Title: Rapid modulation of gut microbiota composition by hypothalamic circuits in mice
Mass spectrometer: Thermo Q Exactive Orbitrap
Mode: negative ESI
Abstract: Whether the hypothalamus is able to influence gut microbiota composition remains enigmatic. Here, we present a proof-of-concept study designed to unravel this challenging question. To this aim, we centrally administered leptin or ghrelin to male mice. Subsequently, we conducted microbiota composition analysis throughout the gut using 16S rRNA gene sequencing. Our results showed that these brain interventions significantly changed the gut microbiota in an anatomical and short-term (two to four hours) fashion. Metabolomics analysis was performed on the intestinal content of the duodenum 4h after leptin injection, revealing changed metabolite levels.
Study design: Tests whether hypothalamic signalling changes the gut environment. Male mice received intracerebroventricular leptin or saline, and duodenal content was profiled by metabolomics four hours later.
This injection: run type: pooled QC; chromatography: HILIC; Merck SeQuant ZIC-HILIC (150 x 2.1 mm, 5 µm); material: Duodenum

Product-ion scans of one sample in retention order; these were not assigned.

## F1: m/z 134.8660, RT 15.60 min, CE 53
134.867:100 92.026:92 65.015:40 66.010:15 89.025:15 72.999:6

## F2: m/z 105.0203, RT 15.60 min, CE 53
59.014:100 91.992:19 105.020:15

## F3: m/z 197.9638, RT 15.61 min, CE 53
61.988:100 68.996:16 150.942:10 186.166:10 112.987:10 96.961:10 91.993:9

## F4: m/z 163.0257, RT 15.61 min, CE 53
61.988:100 94.208:47 70.838:44 69.445:41 55.222:38 52.834:38

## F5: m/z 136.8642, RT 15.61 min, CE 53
136.864:100 93.035:40 76.228:22 63.011:21 71.788:19 58.814:18 50.762:18

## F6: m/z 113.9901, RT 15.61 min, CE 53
69.999:100 68.996:71 106.797:49 97.643:44 72.889:43 50.792:43 54.255:41

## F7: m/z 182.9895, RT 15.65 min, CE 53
68.996:100 112.987:27

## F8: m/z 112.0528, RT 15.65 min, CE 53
112.053:100 91.989:5 68.996:5 71.083:3

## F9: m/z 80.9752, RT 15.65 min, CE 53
73.327:100 53.834:97 76.849:96 62.824:84 51.223:81

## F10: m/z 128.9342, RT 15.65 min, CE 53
84.944:100 59.028:8 67.021:8 57.075:8

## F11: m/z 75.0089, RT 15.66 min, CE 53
75.009:100 50.782:8 55.829:6 51.997:6 53.659:5

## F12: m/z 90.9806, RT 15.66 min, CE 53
61.407:100 57.408:69 51.588:69 55.669:68

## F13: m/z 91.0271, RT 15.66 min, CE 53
77.401:100 66.532:96 53.537:85

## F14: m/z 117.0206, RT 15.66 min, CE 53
73.030:100 117.021:26 99.927:18

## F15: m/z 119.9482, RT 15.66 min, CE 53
61.988:100 91.991:17 97.953:9 78.069:8

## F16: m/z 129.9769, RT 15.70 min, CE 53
61.988:100 88.041:4

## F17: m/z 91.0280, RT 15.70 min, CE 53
76.112:100 62.130:90 60.506:88 55.285:86

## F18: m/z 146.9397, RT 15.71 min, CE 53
61.988:100

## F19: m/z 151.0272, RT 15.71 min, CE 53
151.027:100 108.022:63 139.565:57 141.277:53 72.241:49 103.096:47 75.358:47 61.112:46 94.526:45 69.128:43 51.684:41 62.834:39 58.109:38

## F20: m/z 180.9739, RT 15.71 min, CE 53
92.921:100 91.992:92 92.026:63 135.032:62 166.808:46 73.057:43

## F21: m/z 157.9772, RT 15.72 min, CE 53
61.988:100 112.053:15 91.989:10 64.956:8 99.093:7 115.934:7 80.917:7 134.933:6

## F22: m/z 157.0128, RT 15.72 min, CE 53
89.025:100 91.990:74 96.083:61 53.934:55

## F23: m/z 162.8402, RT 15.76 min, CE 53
162.840:100 61.988:17 91.991:9 128.916:8 81.965:6

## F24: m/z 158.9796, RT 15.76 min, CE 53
102.990:100 130.985:60 91.989:23 78.938:13

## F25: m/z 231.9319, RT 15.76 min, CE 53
99.927:100 61.988:28 109.560:28 138.797:26 85.324:25 133.649:25 72.485:24 60.052:22 77.321:21

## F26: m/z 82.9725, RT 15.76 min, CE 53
69.091:100 66.659:99 57.936:95

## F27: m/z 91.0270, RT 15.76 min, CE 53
63.998:100 53.009:91 67.941:91

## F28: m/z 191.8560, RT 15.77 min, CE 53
61.988:100 145.864:64 163.874:43 143.597:20 75.613:20

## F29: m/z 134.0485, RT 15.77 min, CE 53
134.049:100 107.038:42 73.873:19

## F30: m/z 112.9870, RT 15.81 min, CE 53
68.996:100 112.987:5

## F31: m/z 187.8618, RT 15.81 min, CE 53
61.988:100 141.869:63 159.880:41 187.862:7 91.990:5

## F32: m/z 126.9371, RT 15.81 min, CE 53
82.947:100 91.993:9 55.910:6

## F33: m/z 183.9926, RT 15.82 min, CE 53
68.996:100 69.999:56 113.990:21 85.073:6

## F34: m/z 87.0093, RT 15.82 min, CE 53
51.172:100 80.434:99

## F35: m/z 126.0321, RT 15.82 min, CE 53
126.032:100 90.871:79 71.492:68 53.132:67 75.549:67 63.747:59

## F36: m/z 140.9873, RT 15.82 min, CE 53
115.420:100 69.716:77 70.206:76

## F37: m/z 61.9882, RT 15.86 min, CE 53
61.988:100

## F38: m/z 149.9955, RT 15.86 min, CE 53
91.989:100 140.868:61 149.996:55 58.905:43

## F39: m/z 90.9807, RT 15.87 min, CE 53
54.566:100 68.160:96 52.713:94 65.325:87 58.077:83 52.469:82

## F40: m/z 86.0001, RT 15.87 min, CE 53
86.000:100 81.812:20 64.537:18 68.888:15 60.140:14

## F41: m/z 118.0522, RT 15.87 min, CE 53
74.025:100 91.993:72 57.353:43

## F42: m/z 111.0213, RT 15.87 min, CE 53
78.959:100 91.990:90 111.021:67 70.514:46 53.276:37

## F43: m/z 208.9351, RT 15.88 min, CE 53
68.996:100 91.993:82 152.971:80 195.025:53

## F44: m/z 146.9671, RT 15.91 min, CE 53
61.988:100

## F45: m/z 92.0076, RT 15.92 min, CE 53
68.465:100 58.384:100 64.822:95 63.621:94 54.935:94 55.895:92 69.181:90 60.304:87 79.863:84

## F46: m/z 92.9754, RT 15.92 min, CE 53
65.015:100 87.908:71 65.999:70 61.014:62

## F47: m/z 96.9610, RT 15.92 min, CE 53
96.961:100 78.959:57 79.958:37 84.975:4 94.122:3 88.042:3 56.027:3

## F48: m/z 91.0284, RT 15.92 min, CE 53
63.747:100 63.989:98 62.033:96 60.617:89 53.753:86

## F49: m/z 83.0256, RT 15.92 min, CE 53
83.026:100 62.798:12 73.654:12 58.421:11

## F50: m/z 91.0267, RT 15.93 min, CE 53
59.549:100 78.171:78

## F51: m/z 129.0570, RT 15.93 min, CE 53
84.944:100 91.990:20 85.378:14 82.793:14 114.611:12 117.036:12 104.198:12 66.838:11 109.394:11 66.842:11 55.132:10
